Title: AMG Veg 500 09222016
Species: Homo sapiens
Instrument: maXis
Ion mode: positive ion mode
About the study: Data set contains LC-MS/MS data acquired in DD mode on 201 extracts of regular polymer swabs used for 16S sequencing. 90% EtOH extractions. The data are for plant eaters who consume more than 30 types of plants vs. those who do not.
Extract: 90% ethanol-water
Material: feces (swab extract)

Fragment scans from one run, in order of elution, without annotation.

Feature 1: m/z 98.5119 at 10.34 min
96.0084;1.00  95.0143;0.06  90.9471;0.05  87.0048;0.71

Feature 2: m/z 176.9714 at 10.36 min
176.9689;1.00  171.9659;0.13  167.0246;0.23  159.9624;0.14  158.9565;0.34  154.9599;0.13  153.9549;0.57  146.9607;0.71  145.0674;0.13  141.8976;0.13  136.9551;0.13  135.9504;0.48  134.9577;0.16  131.9717;0.16  130.9315;0.14  130.0826;0.11  128.9518;0.73  117.9805;0.16  114.9712;0.86  107.9526;0.16  89.9417;0.14  84.9599;0.13

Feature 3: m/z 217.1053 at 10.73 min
217.1045;1.00  213.8834;0.09  208.0381;0.09  192.9410;0.05  151.9443;0.06  147.9909;0.07  147.9695;0.08  135.1677;0.06  132.9926;0.10  117.9681;0.10  116.9767;0.07

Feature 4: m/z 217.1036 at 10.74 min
217.1056;1.00  195.0169;0.09  183.9391;0.08  169.9325;0.08  161.9607;0.10  153.9543;0.14  151.1449;0.07  149.9598;0.05  144.9847;0.05  135.9442;0.07  133.9263;0.08  132.9655;0.11  131.9700;0.07  130.9689;0.06  127.9819;0.09  116.0805;0.07  115.9789;0.09

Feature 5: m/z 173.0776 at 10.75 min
173.0787;1.00  168.9227;0.09  150.9665;0.11  150.0135;0.27  149.9786;0.12  149.9398;0.12  148.9773;0.29  142.9669;0.08  140.0263;0.13  132.9544;0.12  130.9681;0.19  125.9620;0.08  113.9354;0.09  100.9553;0.15  99.0041;0.14  87.9452;0.16

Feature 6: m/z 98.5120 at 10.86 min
96.0891;0.05  96.0101;0.73  95.9137;0.06  95.0702;0.04  95.0095;0.28  90.9513;0.06  87.0868;0.16  87.0042;1.00  86.0073;0.43  83.0830;0.08  74.9522;0.06

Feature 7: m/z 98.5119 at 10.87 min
96.0094;1.00  95.0138;0.16  87.0038;0.73  79.0050;0.05  77.9961;0.11  74.9490;0.07

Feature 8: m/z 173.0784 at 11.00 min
173.0763;1.00  157.0880;0.04  155.9751;0.07  154.9616;0.05  150.9783;0.03  150.0121;0.18  149.9636;0.06  149.9378;0.12  148.9765;0.25  146.9751;0.05  138.9809;0.07  136.9491;0.08  131.9742;0.05  130.9651;0.05  128.9910;0.10  125.9600;0.20  117.9455;0.04  114.0883;0.05  107.9498;0.13  106.0242;0.07  102.9663;0.07  102.9485;0.08

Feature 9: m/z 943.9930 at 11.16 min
943.9933;1.00  886.4178;0.06  884.4478;0.06  861.1927;0.12  854.0362;0.09  834.8259;0.09  833.5329;0.11  822.8715;0.05  809.1318;0.09  776.1759;0.06  761.8327;0.13  760.1868;0.07  723.3689;0.06  691.2192;0.06  673.6796;0.08  450.6595;0.08  390.8625;0.06  356.8114;0.07  327.8832;0.08  267.0862;0.09  226.8924;0.06  97.0254;0.06

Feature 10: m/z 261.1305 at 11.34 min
261.1297;1.00  259.0995;0.13  254.9012;0.10  224.9054;0.15  217.9149;0.09  215.9291;0.18  210.9330;0.12  204.9430;0.08  190.0166;0.13  189.1112;0.12  150.1059;0.14  149.9631;0.08  131.0485;0.08

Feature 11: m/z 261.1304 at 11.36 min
261.1316;1.00  257.9067;0.05  237.9434;0.08  208.9432;0.11  207.1347;0.09  206.9720;0.08  132.9424;0.12  84.9586;0.08

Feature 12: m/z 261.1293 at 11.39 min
261.1314;1.00  259.1037;0.12  227.9182;0.11  196.9653;0.16  113.0572;0.16

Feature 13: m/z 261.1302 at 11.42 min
261.1325;1.00  239.0743;0.09  236.8805;0.10  199.1677;0.11  129.9773;0.13

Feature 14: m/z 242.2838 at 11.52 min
242.2822;1.00  198.0020;0.11  197.1232;0.07  89.0604;0.06

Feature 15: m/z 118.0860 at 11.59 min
118.0860;1.00  103.0087;0.08

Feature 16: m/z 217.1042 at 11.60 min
217.1037;1.00  215.0742;0.03  155.1349;0.04  151.9390;0.04  111.0233;0.04

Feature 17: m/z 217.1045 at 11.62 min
217.1037;1.00  179.6309;0.04

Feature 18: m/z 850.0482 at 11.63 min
850.0567;0.10  809.0074;0.10  808.9849;0.09  807.9986;1.00  807.8080;0.05  675.9700;0.17  655.9686;0.06  563.9816;0.11  543.9589;0.09  451.9482;0.05  431.9467;0.07  357.2056;0.05  339.9351;0.06  319.9332;0.13  299.9576;0.05  254.9696;0.08  246.9115;0.07  245.9384;0.16  227.9208;0.07  184.0740;0.10  183.9507;0.05  182.9673;0.07

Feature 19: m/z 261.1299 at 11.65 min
261.1339;1.00  259.1139;0.10  236.8757;0.08  229.1541;0.09  226.9021;0.15

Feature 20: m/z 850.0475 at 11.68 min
850.0545;0.14  810.0068;0.04  808.9941;0.18  807.9998;1.00  807.6080;0.04  675.9882;0.18  635.9673;0.05  563.9546;0.06  543.9619;0.04  523.9555;0.04  316.9253;0.04  282.2841;0.05  266.9306;0.04  246.9219;0.11  245.9367;0.07  244.9224;0.04  243.9438;0.05  215.9700;0.04  212.9252;0.04  185.9507;0.04  163.9741;0.04  91.0573;0.04

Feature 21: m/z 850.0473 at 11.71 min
850.0433;0.10  809.0061;0.20  808.0034;1.00  675.9761;0.11  563.9645;0.10  543.9540;0.09  471.9686;0.06  436.2966;0.05  401.2241;0.07  359.9554;0.06  328.9712;0.06  319.9350;0.10  300.2915;0.06  254.9815;0.04  247.9357;0.04  246.9208;0.09  245.9375;0.27  244.9250;0.05  212.9153;0.05  210.9611;0.05  185.9534;0.06  87.0433;0.14

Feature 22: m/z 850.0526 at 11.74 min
809.9929;0.03  808.9987;0.12  808.0001;1.00  695.9855;0.04  693.9821;0.05  684.6556;0.04  675.9855;0.19  666.6403;0.04  583.9760;0.03  564.2478;0.03  563.9619;0.08  391.7331;0.03  358.9511;0.05  350.9771;0.03  308.9572;0.04  263.9593;0.04  246.9210;0.10  245.9353;0.09  240.2707;0.03  238.9544;0.03  202.9481;0.03  183.9530;0.05

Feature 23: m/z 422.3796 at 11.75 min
422.3779;1.00  407.3516;0.02  375.3382;0.01  336.2669;0.02  295.2202;0.02  294.2175;0.14  269.2081;0.02  268.2076;0.05  266.1873;0.03  229.9327;0.02  228.2038;0.02  227.2025;0.11  226.1646;0.03  212.1462;0.02  197.1213;0.03  182.1170;0.02  179.0891;0.02  160.1102;0.02  150.0261;0.02  148.1154;0.02  113.1334;0.03  89.0576;0.02

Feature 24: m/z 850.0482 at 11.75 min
850.0417;0.07  808.9919;0.21  807.9998;1.00  693.9924;0.07  685.6519;0.05  684.6683;0.05  583.9808;0.05  563.9647;0.04  543.9537;0.07  471.9602;0.04  359.9491;0.06  337.9372;0.04  301.2895;0.04  248.9190;0.04  247.9316;0.04  245.9368;0.24  243.9361;0.08  234.9707;0.06  227.9283;0.04  225.9356;0.04  212.9185;0.05  210.9194;0.04

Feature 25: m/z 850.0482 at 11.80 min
850.0443;0.15  809.0172;0.19  808.0016;1.00  691.4573;0.04  675.9885;0.09  655.9766;0.04  563.9615;0.07  500.9933;0.04  416.9503;0.04  411.9410;0.05  339.9375;0.06  319.9283;0.08  317.9383;0.08  299.9287;0.06  282.2771;0.06  269.1078;0.04  255.1524;0.04  247.9336;0.06  246.9218;0.05  245.9382;0.18  175.9897;0.04  173.9937;0.04

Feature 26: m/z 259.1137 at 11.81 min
259.1163;1.00  257.2436;0.05

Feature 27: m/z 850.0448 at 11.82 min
850.0370;0.09  847.5997;0.03  809.0105;0.12  808.0015;1.00  807.9064;0.03  684.6741;0.04  684.6343;0.03  675.9786;0.09  669.4234;0.03  655.9791;0.04  635.9732;0.05  563.9662;0.05  543.9584;0.04  431.9492;0.06  317.9317;0.03  315.9393;0.03  299.9279;0.03  264.2711;0.03  248.9128;0.05  245.9379;0.11  225.9279;0.03  182.9749;0.04

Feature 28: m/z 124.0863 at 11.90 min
124.0847;1.00  123.0896;0.04

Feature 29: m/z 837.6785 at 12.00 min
837.6765;1.00  836.0289;0.02  835.5750;0.19  834.7328;0.01  833.7287;0.02  833.6919;0.01  816.1279;0.01  808.0025;0.01  690.9908;0.01  450.4142;0.01  381.0056;0.01  312.2995;0.05  311.2946;0.06  291.7609;0.01  285.0054;0.01  232.1113;0.01  186.1119;0.01  170.1050;0.01  160.1058;0.01  145.0805;0.01  143.9809;0.01  83.0849;0.01

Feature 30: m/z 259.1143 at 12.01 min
259.1113;1.00  257.2688;0.14  252.9473;0.07  240.2664;0.06  208.8852;0.10

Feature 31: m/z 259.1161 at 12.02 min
259.1125;1.00  257.3046;0.08  257.2652;0.07  240.2715;0.07  145.1001;0.04  89.0597;0.09

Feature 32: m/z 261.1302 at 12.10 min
261.1322;1.00  259.1162;0.13  254.9522;0.13  253.1088;0.14  249.9078;0.13  243.2109;0.05  228.8969;0.14  163.1508;0.08  161.0952;0.13

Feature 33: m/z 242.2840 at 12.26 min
242.2839;1.00  85.1011;0.10

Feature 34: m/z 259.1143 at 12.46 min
259.1156;1.00  254.9495;0.05  252.9471;0.10  252.8945;0.11  240.2718;0.14  231.8994;0.12  203.1058;0.10  189.8633;0.11  163.0704;0.17  83.0189;0.07

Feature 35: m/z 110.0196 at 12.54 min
110.0203;0.17  107.8786;0.08  104.0159;0.13  96.0081;0.32  95.0107;0.16  87.0031;1.00  86.0085;0.24

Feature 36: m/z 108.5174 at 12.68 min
105.0108;0.33  101.0679;0.35  99.0143;0.26  98.8551;0.12  97.0088;1.00  96.0075;0.51  87.0040;0.71  80.9281;0.24  77.0010;0.29

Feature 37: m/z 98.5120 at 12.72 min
97.0101;1.00  96.0094;0.99  90.9485;0.15  89.9503;0.07  88.9544;0.07  88.9337;0.08  88.0034;0.08  87.1012;0.08  87.0028;0.59  86.0075;0.36

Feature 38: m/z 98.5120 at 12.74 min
97.0102;0.76  96.9833;0.04  96.0091;1.00  95.9567;0.06  95.0107;0.12  92.8605;0.08  90.9481;0.05  89.9456;0.02  88.9500;0.04  88.0040;0.05  87.1136;0.02  87.0051;0.77  86.9162;0.03  86.0248;0.06  86.0079;0.21  85.9654;0.06  74.9528;0.03

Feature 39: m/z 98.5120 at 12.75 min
97.0101;0.53  96.9881;0.04  96.0818;0.03  96.0106;0.96  95.0104;0.28  90.9465;0.03  87.0044;1.00  86.0059;0.25  84.0014;0.09  74.9528;0.05

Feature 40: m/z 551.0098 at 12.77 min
537.9930;0.47  537.0032;0.91  527.9943;1.00  527.4904;0.25  526.9923;0.37  497.4789;0.18  481.9937;0.19  481.4888;0.19  480.9883;0.31  471.9827;0.31  247.9329;0.64  246.9196;0.34  234.9648;0.17  202.9594;0.17  175.9855;0.25  151.9836;0.27  134.9720;0.19  133.9728;0.87  117.9584;0.28  115.9632;0.94  95.0104;0.23  90.9480;0.17

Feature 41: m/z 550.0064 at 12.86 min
537.9924;0.17  537.4955;0.24  537.0030;1.00  528.5021;0.19  527.9950;0.24  527.4955;0.26  526.9940;0.88  518.9999;0.29  496.4702;0.15  480.9962;0.16  319.9313;0.19  265.9386;0.18  250.9150;0.25  247.9288;0.38  245.9357;0.16  166.0286;0.21  151.9825;0.47  133.9701;0.71  131.9728;0.16  117.9579;0.15  115.9608;0.71  95.0083;0.26

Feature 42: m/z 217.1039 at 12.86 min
217.1014;1.00  194.9573;0.08  192.9107;0.07  147.0424;0.10  133.9297;0.06
